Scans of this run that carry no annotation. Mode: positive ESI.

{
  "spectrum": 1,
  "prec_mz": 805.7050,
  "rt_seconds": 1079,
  "ms2": [[335.0154, 2], [569.5704, 3], [587.5638, 4], [627.6484, 2], [683.6369, 4], [687.0110, 4], [689.5823, 8], [701.6804, 6], [719.6666, 3], [743.5656, 55], [745.6019, 21], [761.6013, 68], [769.1893, 2], [787.7072, 100]]
}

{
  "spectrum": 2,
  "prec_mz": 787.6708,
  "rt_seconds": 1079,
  "ms2": [[551.6047, 9], [569.5681, 45], [623.6115, 1], [665.6163, 3], [683.6526, 15], [701.6030, 3], [709.7266, 2], [711.4935, 1], [725.6474, 21], [727.6387, 13], [743.6236, 100], [751.6410, 1], [765.8375, 1], [769.5512, 26]]
}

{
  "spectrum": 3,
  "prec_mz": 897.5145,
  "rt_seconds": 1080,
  "ms2": [[627.7099, 25], [669.6002, 15], [677.5767, 11], [684.6089, 9], [685.6705, 69], [707.5549, 9], [709.5505, 7], [727.6968, 46], [749.5634, 7], [767.4665, 22], [809.5396, 27], [811.6435, 17], [853.5471, 100], [879.7702, 18]]
}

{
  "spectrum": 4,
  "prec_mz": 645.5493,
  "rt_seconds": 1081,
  "ms2": [[211.2467, 3], [259.2082, 2], [361.3727, 5], [417.3574, 32], [435.4910, 56], [453.4058, 13], [495.5461, 30], [513.4912, 3], [531.6130, 4], [559.6957, 2], [567.5997, 5], [585.5289, 100], [627.0350, 2], [627.6353, 17]]
}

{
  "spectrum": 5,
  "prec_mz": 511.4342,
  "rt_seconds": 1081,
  "ms2": [[291.2149, 4], [317.3159, 3], [335.3486, 6], [361.3611, 3], [377.3604, 4], [379.2696, 4], [395.2009, 3], [397.4670, 12], [427.4799, 3], [433.4621, 43], [451.5186, 100], [452.5166, 3], [475.5191, 7], [493.4988, 37]]
}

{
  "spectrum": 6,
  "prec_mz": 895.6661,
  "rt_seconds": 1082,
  "ms2": [[569.6200, 7], [625.5517, 50], [633.4847, 22], [665.6921, 15], [667.6705, 8], [683.6279, 100], [705.4808, 8], [707.4813, 7], [723.6119, 7], [725.6281, 34], [765.4324, 40], [809.6960, 17], [835.6268, 6], [851.4288, 50]]
}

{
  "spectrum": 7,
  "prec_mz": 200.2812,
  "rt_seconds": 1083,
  "ms2": [[99.0168, 10], [153.9952, 17], [156.2009, 6], [158.0371, 21], [158.8342, 100], [173.0101, 15], [181.1060, 38], [181.9502, 22], [183.0669, 33]]
}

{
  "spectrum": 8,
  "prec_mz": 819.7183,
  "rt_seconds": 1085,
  "ms2": [[583.6434, 14], [601.5637, 12], [697.5029, 7], [703.6276, 8], [715.4475, 24], [717.5543, 9], [733.5574, 6], [757.6290, 46], [759.6044, 20], [761.7092, 15], [775.7318, 76], [787.7728, 8], [801.6241, 100], [802.5556, 8]]
}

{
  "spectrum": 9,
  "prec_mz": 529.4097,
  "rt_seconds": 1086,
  "ms2": [[379.4384, 10], [395.3491, 5], [397.4475, 23], [413.2731, 4], [415.4191, 15], [447.1482, 3], [451.4221, 100], [469.4573, 57], [487.6968, 56], [493.4849, 15], [498.9093, 4], [510.8748, 7], [511.4855, 92], [519.9301, 5]]
}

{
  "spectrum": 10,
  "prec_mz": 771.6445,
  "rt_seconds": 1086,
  "ms2": [[475.5271, 2], [493.5727, 7], [535.4993, 2], [553.5334, 42], [607.6546, 5], [625.6201, 2], [653.6065, 2], [667.6351, 34], [685.4808, 4], [703.6514, 5], [709.6523, 2], [711.5322, 11], [727.6151, 100], [753.5949, 12]]
}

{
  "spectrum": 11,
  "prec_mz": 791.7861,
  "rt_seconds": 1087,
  "ms2": [[655.6469, 3], [665.6627, 3], [669.6650, 3], [673.6116, 3], [687.8331, 12], [705.7618, 5], [713.6900, 5], [729.6311, 17], [731.6778, 23], [733.5218, 4], [745.5585, 4], [747.5732, 100], [755.5459, 5], [773.7452, 30]]
}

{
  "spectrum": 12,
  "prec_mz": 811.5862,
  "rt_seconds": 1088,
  "ms2": [[585.5322, 5], [607.6671, 3], [627.7001, 5], [635.6281, 3], [643.6412, 18], [649.4823, 6], [665.6874, 4], [667.4699, 3], [685.5605, 52], [707.6069, 3], [709.4849, 3], [725.5356, 100], [767.4459, 27], [789.1110, 3]]
}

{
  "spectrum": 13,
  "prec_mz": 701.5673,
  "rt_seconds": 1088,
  "ms2": [[569.5408, 2], [623.6215, 3], [641.5788, 24], [642.5778, 2], [643.6055, 11], [668.6414, 5], [683.5799, 100], [684.4651, 1]]
}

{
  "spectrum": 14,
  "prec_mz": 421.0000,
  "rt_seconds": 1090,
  "ms2": [[281.2940, 8], [283.1292, 5], [363.3526, 7], [364.0458, 13], [373.2058, 8], [375.4299, 15], [384.9827, 5], [390.9391, 100], [391.8009, 8], [398.3000, 9], [398.9693, 9], [402.7215, 6], [411.7523, 8], [412.4402, 8]]
}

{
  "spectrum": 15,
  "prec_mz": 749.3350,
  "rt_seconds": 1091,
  "ms2": [[435.0981, 25], [623.6573, 22], [663.5937, 70], [671.6171, 25], [685.6874, 24], [687.6415, 33], [688.7305, 92], [689.5947, 100], [691.7192, 29], [703.5732, 26], [704.6235, 83], [705.7492, 31], [730.7086, 97], [731.6927, 65]]
}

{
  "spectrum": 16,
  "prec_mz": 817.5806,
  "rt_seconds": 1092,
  "ms2": [[551.5885, 27], [569.5158, 79], [685.5951, 4], [699.7059, 6], [701.6093, 6], [713.7560, 14], [731.6181, 6], [739.6523, 10], [745.5057, 5], [755.6490, 45], [757.5694, 74], [773.6227, 100], [781.6584, 4], [799.6694, 95]]
}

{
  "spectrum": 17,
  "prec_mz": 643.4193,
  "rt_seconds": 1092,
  "ms2": [[433.1204, 5], [433.7440, 8], [451.4553, 20], [475.5680, 6], [493.6745, 14], [511.4011, 11], [527.5488, 39], [529.5289, 3], [565.5161, 7], [571.6163, 6], [583.5944, 38], [585.6350, 33], [625.6353, 100], [628.1584, 3]]
}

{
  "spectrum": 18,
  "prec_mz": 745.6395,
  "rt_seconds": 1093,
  "ms2": [[491.4403, 6], [509.5945, 8], [527.4925, 7], [613.5496, 25], [625.6097, 3], [627.5859, 10], [641.6011, 7], [667.6813, 16], [683.6282, 15], [685.5831, 100], [686.7582, 8], [687.7045, 30], [701.5516, 35], [727.6247, 59]]
}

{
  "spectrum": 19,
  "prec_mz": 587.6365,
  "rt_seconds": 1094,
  "ms2": [[209.2387, 6], [255.2436, 33], [263.0729, 5], [273.2989, 15], [349.3491, 10], [367.3893, 13], [387.3104, 5], [405.4973, 6], [419.4790, 27], [437.4316, 54], [453.6806, 6], [455.5076, 51], [551.3788, 6], [569.4782, 100]]
}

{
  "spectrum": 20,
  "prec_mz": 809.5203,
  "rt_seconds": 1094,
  "ms2": [[583.5574, 1], [623.5794, 1], [625.5591, 2], [641.6778, 1], [663.6939, 3], [665.4445, 1], [683.5790, 15], [705.6136, 3], [723.5392, 100], [749.5660, 3], [765.4896, 27], [791.2535, 2]]
}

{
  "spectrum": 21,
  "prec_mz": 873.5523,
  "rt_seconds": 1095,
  "ms2": [[551.5276, 15], [569.4832, 96], [725.6887, 24], [743.6168, 9], [751.6276, 7], [767.4787, 17], [769.7373, 11], [785.7296, 66], [787.7071, 6], [795.7499, 10], [811.6635, 40], [829.6920, 100], [837.7819, 5], [855.6282, 90]]
}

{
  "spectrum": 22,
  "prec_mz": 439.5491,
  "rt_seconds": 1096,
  "ms2": [[169.1120, 6], [269.2838, 4], [281.2450, 100], [313.2255, 4], [335.2265, 12], [375.2350, 5], [379.3885, 5], [389.2037, 5], [393.3482, 72], [403.4934, 19], [405.3215, 34], [407.3168, 10], [409.2315, 11], [421.3562, 68]]
}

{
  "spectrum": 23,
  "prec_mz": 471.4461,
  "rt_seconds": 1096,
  "ms2": [[257.1630, 5], [337.3985, 3], [339.3499, 2], [345.3836, 3], [362.8897, 2], [365.4467, 3], [377.3387, 5], [381.2998, 26], [395.3536, 7], [399.4390, 22], [413.4183, 3], [417.3966, 5], [435.4951, 35], [453.5282, 100]]
}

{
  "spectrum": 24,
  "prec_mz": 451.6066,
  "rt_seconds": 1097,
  "ms2": [[239.2769, 7], [253.2263, 8], [291.3034, 8], [293.2961, 22], [295.2924, 9], [319.2108, 7], [321.2460, 100], [322.3464, 13], [323.3467, 7], [333.1604, 8], [361.4292, 7], [379.4076, 8], [415.4892, 20], [433.3767, 91]]
}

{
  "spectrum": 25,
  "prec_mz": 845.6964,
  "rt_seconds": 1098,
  "ms2": [[549.5986, 2], [567.5757, 3], [594.5756, 3], [609.5936, 30], [627.5542, 100], [723.6189, 3], [741.6039, 17], [767.5218, 2], [783.6745, 27], [785.6475, 14], [787.5946, 2], [801.5960, 51], [827.6439, 53], [830.6695, 2]]
}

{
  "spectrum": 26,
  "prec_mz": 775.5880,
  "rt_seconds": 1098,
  "ms2": [[495.3646, 4], [496.5131, 5], [555.6852, 4], [557.5753, 6], [671.5189, 13], [713.4503, 4], [715.5292, 13], [716.3631, 4], [717.6040, 12], [722.9478, 4], [731.6328, 14], [739.5472, 4], [753.0517, 6], [757.6529, 100]]
}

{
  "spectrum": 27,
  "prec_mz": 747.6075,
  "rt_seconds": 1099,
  "ms2": [[433.5104, 27], [451.4968, 20], [493.5364, 14], [529.5891, 10], [615.6712, 10], [629.5883, 10], [661.4431, 10], [669.7134, 27], [685.6317, 30], [687.6083, 76], [688.8980, 15], [703.6542, 63], [711.6583, 9], [729.6149, 100]]
}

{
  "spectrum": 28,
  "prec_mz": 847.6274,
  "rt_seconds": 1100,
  "ms2": [[569.6512, 4], [609.6617, 4], [611.6359, 8], [629.6835, 17], [701.6097, 3], [725.6578, 15], [743.6533, 48], [761.6089, 3], [769.6696, 10], [785.6603, 46], [787.6936, 92], [803.5856, 94], [815.7679, 3], [829.6319, 100]]
}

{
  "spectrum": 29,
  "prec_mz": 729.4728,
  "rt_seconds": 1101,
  "ms2": [[415.4843, 9], [451.4452, 16], [475.2978, 10], [493.5251, 7], [595.5023, 2], [607.6354, 5], [615.6188, 5], [625.5609, 10], [651.5765, 27], [667.6329, 5], [669.5248, 87], [685.5904, 53], [711.6102, 100], [720.3116, 3]]
}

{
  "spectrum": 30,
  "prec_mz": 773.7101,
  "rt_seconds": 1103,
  "ms2": [[537.6052, 5], [554.5277, 2], [555.6700, 7], [609.5280, 3], [669.7305, 24], [687.7481, 4], [711.4828, 2], [713.6141, 15], [714.8876, 2], [720.6320, 2], [727.7572, 2], [729.6063, 100], [743.3141, 3], [755.5574, 14]]
}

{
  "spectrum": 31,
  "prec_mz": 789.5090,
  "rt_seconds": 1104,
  "ms2": [[553.5681, 3], [570.5306, 2], [571.5588, 4], [667.7516, 2], [685.6598, 8], [703.5214, 2], [727.6545, 23], [728.6052, 1], [729.5899, 8], [745.6542, 100], [771.5712, 34]]
}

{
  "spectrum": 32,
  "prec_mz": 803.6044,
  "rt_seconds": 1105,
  "ms2": [[553.3615, 4], [585.6193, 5], [625.6514, 6], [671.5419, 4], [681.5958, 6], [685.6353, 18], [687.6129, 3], [699.5455, 9], [725.6820, 4], [741.6669, 24], [743.5829, 66], [745.7982, 4], [759.6826, 100], [785.6447, 73]]
}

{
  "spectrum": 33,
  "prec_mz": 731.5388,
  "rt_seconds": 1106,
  "ms2": [[219.0060, 2], [361.4478, 3], [399.4913, 3], [435.5111, 24], [477.5019, 9], [513.4600, 14], [627.6105, 4], [645.7357, 3], [653.6410, 8], [671.5651, 100], [673.5851, 6], [687.6308, 24], [712.8580, 4], [713.6357, 17]]
}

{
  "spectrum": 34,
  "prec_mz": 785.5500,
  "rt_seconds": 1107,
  "ms2": [[489.4948, 3], [497.4631, 2], [507.4474, 4], [549.6848, 4], [567.5698, 7], [621.5903, 9], [639.5933, 3], [681.5117, 66], [697.6271, 3], [699.6597, 8], [723.7977, 2], [725.5565, 43], [741.5892, 100], [767.6333, 5]]
}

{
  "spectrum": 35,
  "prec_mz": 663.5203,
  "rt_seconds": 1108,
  "ms2": [[241.1716, 10], [253.2393, 12], [383.1382, 10], [399.4262, 10], [417.3675, 33], [435.4293, 63], [495.5569, 16], [513.5854, 10], [549.5533, 41], [567.5849, 38], [585.4261, 88], [603.4722, 100], [633.8171, 8], [645.5701, 54]]
}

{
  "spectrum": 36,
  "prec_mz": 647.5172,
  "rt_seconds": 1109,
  "ms2": [[255.3159, 8], [419.5070, 11], [436.7877, 6], [437.5234, 39], [453.4658, 3], [455.5055, 11], [497.5434, 9], [516.5594, 4], [531.3403, 3], [533.5295, 15], [569.5622, 55], [587.4991, 100], [601.5567, 4], [629.4920, 5]]
}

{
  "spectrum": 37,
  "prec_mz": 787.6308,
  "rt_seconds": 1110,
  "ms2": [[551.5616, 10], [569.5889, 55], [623.6622, 1], [665.5549, 2], [682.4821, 1], [683.5924, 18], [685.5591, 1], [701.6111, 4], [709.5596, 2], [725.6219, 18], [727.6080, 7], [729.5999, 1], [743.7261, 100], [769.5671, 25]]
}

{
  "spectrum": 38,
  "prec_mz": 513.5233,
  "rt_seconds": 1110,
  "ms2": [[241.2224, 2], [259.1490, 3], [363.4116, 2], [379.2166, 3], [381.4492, 5], [407.4059, 3], [417.5042, 17], [435.5177, 54], [439.6663, 2], [453.4220, 100], [477.5048, 7], [483.3244, 2], [495.4201, 55], [496.4827, 2]]
}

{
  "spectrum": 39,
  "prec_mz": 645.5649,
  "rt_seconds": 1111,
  "ms2": [[361.3763, 5], [379.4221, 5], [399.4310, 12], [417.4858, 26], [435.4576, 49], [453.5551, 24], [477.5115, 7], [493.4258, 3], [495.4773, 17], [513.4282, 8], [531.5324, 5], [567.5287, 13], [585.5463, 100], [627.6923, 13]]
}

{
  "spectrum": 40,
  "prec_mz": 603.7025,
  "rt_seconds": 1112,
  "ms2": [[253.2828, 18], [271.2888, 36], [289.2586, 29], [299.3491, 8], [337.3418, 10], [381.3966, 10], [399.3597, 19], [417.4504, 12], [423.3919, 11], [435.4284, 62], [453.4869, 100], [471.4493, 37], [531.6268, 15], [585.4567, 67]]
}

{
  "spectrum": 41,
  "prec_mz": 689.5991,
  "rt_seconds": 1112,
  "ms2": [[381.2408, 7], [520.4012, 6], [556.6180, 14], [557.4443, 12], [571.6487, 9], [610.5193, 7], [611.6304, 23], [617.3660, 8], [628.4705, 8], [629.5116, 100], [631.5425, 7], [645.6078, 14], [657.6557, 11], [671.7053, 45]]
}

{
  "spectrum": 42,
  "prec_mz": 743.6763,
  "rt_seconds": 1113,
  "ms2": [[507.5781, 2], [525.5566, 52], [581.5966, 2], [625.5069, 1], [639.6683, 13], [657.5566, 4], [675.8934, 1], [681.5742, 4], [683.6827, 22], [685.5364, 63], [699.6375, 100], [700.7558, 3], [725.6499, 14], [731.6297, 1]]
}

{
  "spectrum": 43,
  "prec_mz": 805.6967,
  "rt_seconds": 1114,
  "ms2": [[551.4503, 2], [587.6099, 2], [683.6225, 4], [685.5854, 2], [687.7156, 2], [701.6985, 5], [719.5972, 2], [725.7471, 1], [743.5889, 30], [745.7032, 5], [759.4998, 2], [761.6285, 100], [769.7750, 2], [787.6590, 46]]
}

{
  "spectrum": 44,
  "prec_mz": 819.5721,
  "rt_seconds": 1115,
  "ms2": [[583.7088, 5], [601.5388, 25], [657.6965, 4], [697.6206, 3], [715.5150, 15], [717.6981, 17], [733.6113, 15], [741.6489, 3], [757.6430, 38], [759.6226, 8], [761.4826, 31], [775.5548, 71], [783.6124, 4], [801.6638, 100]]
}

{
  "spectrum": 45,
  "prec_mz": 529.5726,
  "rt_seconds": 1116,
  "ms2": [[176.9195, 4], [194.9870, 48], [335.4175, 5], [397.4031, 18], [433.4550, 25], [451.4240, 60], [469.3680, 45], [471.4489, 4], [486.5574, 4], [487.8090, 34], [493.3016, 15], [497.5147, 4], [499.7797, 7], [511.4401, 100]]
}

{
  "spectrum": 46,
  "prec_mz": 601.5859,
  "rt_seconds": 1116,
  "ms2": [[251.2650, 11], [269.1483, 13], [293.2773, 15], [317.2130, 12], [335.3603, 17], [361.4042, 13], [363.4389, 19], [381.3033, 14], [397.3698, 13], [433.4358, 94], [435.4663, 12], [469.5380, 100], [565.5942, 15], [583.5519, 56]]
}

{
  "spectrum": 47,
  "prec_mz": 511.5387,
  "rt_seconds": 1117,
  "ms2": [[213.1438, 3], [255.0924, 3], [259.3003, 5], [267.2332, 5], [343.2178, 2], [395.2703, 5], [397.4439, 7], [405.4144, 3], [433.4111, 41], [451.4664, 100], [469.5649, 6], [475.4805, 10], [481.7711, 5], [493.3743, 54]]
}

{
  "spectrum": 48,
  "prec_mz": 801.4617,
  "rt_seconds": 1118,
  "ms2": [[523.5504, 5], [583.6367, 38], [637.5963, 4], [683.7674, 5], [685.5732, 45], [697.5109, 42], [715.6564, 8], [739.7086, 5], [741.6339, 30], [743.6034, 7], [757.5220, 100], [769.7126, 4], [771.3828, 6], [783.7172, 19]]
}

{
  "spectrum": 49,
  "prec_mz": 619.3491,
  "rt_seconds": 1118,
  "ms2": [[264.9893, 10], [283.1483, 63], [318.7091, 7], [365.1592, 8], [419.5043, 15], [492.3014, 8], [501.6028, 10], [517.6059, 8], [527.3618, 8], [547.2027, 16], [551.5349, 29], [561.5948, 9], [599.3566, 9], [601.6043, 100]]
}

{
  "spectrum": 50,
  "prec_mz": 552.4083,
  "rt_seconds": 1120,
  "ms2": [[183.9906, 74], [199.0207, 12], [434.5058, 20], [449.3513, 5], [460.4566, 6], [492.5329, 9], [497.7686, 3], [516.5976, 23], [518.4803, 50], [522.1371, 5], [531.1561, 4], [534.4169, 100], [537.6824, 5], [542.8128, 4]]
}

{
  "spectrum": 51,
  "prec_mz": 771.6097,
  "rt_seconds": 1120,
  "ms2": [[493.4211, 2], [535.5441, 3], [553.5847, 18], [607.6420, 2], [667.5739, 19], [685.5416, 3], [703.6308, 4], [709.6942, 3], [711.4853, 17], [727.6301, 100], [743.8312, 1], [753.6271, 10]]
}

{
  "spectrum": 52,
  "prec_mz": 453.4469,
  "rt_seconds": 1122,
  "ms2": [[199.2050, 3], [201.1619, 5], [239.2922, 4], [295.3353, 3], [321.2659, 3], [337.3056, 7], [351.3911, 4], [365.3716, 7], [379.2591, 3], [381.3393, 20], [395.3489, 3], [397.3789, 3], [407.4342, 11], [435.4814, 100]]
}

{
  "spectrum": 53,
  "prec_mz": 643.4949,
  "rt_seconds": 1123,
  "ms2": [[377.4111, 2], [397.4299, 3], [433.4805, 14], [451.4695, 18], [475.5432, 8], [493.5435, 9], [511.5601, 4], [527.6294, 3], [529.4824, 2], [547.5035, 2], [565.4936, 14], [583.5695, 48], [613.6884, 8], [625.5263, 100]]
}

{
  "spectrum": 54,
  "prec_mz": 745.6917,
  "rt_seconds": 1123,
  "ms2": [[491.6879, 1], [509.5565, 15], [527.5012, 74], [613.5124, 3], [623.5501, 3], [641.5740, 11], [659.7094, 3], [667.6505, 3], [683.6434, 15], [685.5835, 20], [687.7431, 3], [701.5528, 100], [702.5935, 2], [727.5872, 39]]
}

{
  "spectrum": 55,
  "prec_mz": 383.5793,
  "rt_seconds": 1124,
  "ms2": [[159.0871, 10], [161.1701, 11], [173.1216, 10], [187.0381, 26], [189.1669, 21], [201.0274, 34], [215.1130, 11], [227.1571, 11], [241.2552, 9], [255.2697, 21], [259.1945, 10], [323.3350, 17], [347.4066, 34], [365.3153, 100]]
}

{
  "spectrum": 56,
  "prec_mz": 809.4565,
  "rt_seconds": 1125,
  "ms2": [[583.5084, 2], [623.5949, 4], [625.7194, 4], [641.6272, 10], [663.5829, 8], [665.7103, 2], [683.5731, 34], [687.6683, 2], [705.6772, 5], [723.5455, 89], [731.6663, 2], [749.5062, 7], [765.5469, 100], [791.3896, 2]]
}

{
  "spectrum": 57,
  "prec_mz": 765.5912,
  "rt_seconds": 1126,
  "ms2": [[433.5025, 10], [529.4453, 10], [639.5551, 12], [679.6529, 38], [683.7045, 100], [703.3988, 15], [705.6310, 75], [719.6950, 61], [721.6191, 76], [736.0725, 49], [736.7839, 18], [747.1949, 19], [747.8328, 24], [761.0676, 9]]
}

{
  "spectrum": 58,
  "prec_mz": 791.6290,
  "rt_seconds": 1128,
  "ms2": [[381.3906, 2], [555.6434, 2], [671.4849, 3], [687.7053, 6], [703.4129, 2], [705.4356, 9], [728.6241, 2], [729.7468, 27], [731.7017, 11], [733.7677, 3], [745.6686, 6], [747.5850, 100], [773.0434, 4], [773.6808, 44]]
}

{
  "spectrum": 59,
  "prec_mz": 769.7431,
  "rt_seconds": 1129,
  "ms2": [[491.5750, 8], [551.6055, 39], [625.4615, 11], [637.6693, 8], [643.5552, 8], [665.6367, 35], [683.6092, 42], [699.9404, 6], [700.6368, 7], [701.7941, 7], [709.6433, 51], [725.5817, 100], [726.5352, 8], [751.6570, 22]]
}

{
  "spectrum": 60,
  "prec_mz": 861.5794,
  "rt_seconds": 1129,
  "ms2": [[493.6707, 9], [537.7797, 5], [711.5970, 6], [739.8144, 5], [743.8123, 8], [757.6128, 24], [799.7446, 27], [801.5574, 19], [803.3477, 11], [817.7259, 60], [825.5540, 4], [829.7065, 5], [839.0845, 7], [843.7248, 100]]
}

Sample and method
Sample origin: Actaea racemosa
MS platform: LTQ XL
Preparation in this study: Plant material and supplements extracted; some extracts fractionated by water-methanol steps; analysed by LC-MS/MS on an LTQ XL.
Sample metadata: material: seed extract
Study: Analysis of botanicals and botanical supplements by LC-MS/MS-based molecular networking: approaches for annotating plant metabolites and authentication
Accession: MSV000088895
